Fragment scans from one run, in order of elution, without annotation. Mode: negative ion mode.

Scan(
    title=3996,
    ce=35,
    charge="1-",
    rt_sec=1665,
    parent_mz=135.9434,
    ions=[(109.940, 1.00), (135.943, 0.68)]
)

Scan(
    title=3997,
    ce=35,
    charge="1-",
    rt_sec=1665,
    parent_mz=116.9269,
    ions=[(73.028, 0.04), (91.010, 0.01), (98.031, 0.01), (99.924, 0.18), (116.927, 1.00)]
)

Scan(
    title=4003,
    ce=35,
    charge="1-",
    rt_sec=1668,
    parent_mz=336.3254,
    ions=[(58.028, 0.08), (82.871, 0.02), (116.861, 0.03), (336.326, 1.00)]
)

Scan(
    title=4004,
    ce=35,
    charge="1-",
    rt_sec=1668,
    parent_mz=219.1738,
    ions=[(77.022, 0.01), (219.174, 1.00)]
)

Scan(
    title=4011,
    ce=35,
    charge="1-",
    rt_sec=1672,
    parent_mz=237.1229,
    ions=[(64.942, 0.01), (128.001, 0.02), (146.811, 0.02), (193.133, 0.16), (237.123, 1.00)]
)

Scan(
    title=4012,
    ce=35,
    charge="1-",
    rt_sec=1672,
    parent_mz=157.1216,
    ions=[(90.970, 0.11), (113.059, 0.15), (134.971, 0.02), (157.122, 1.00)]
)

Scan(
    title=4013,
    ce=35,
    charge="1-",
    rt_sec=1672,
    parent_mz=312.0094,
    ions=[(79.956, 0.06), (91.168, 0.04), (166.053, 1.00)]
)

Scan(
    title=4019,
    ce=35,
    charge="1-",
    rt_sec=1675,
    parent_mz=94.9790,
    ions=[(76.968, 1.00), (94.979, 0.49)]
)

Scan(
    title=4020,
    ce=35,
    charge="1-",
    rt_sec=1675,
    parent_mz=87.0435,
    ions=[(57.938, 0.03), (87.044, 1.00)]
)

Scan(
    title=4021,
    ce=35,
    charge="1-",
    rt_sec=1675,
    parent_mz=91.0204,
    ions=[(74.989, 1.00), (75.961, 0.09), (91.020, 0.18)]
)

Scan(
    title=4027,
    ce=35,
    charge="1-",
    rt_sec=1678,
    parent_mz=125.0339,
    ions=[(71.019, 0.26), (85.022, 0.27), (125.034, 1.00)]
)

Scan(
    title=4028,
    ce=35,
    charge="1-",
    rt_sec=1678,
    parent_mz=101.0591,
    ions=[(56.994, 0.02), (60.991, 0.02), (74.992, 0.03), (101.059, 1.00)]
)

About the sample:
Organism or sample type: Homo sapiens
MS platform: Thermo Q Exactive Orbitrap
Sample: material: primary NK cells from blood; treatment: IL-2 and IL-15 stimulation; time: day 3
Project: Primary human and mouse NK cell metabolomics
Accession: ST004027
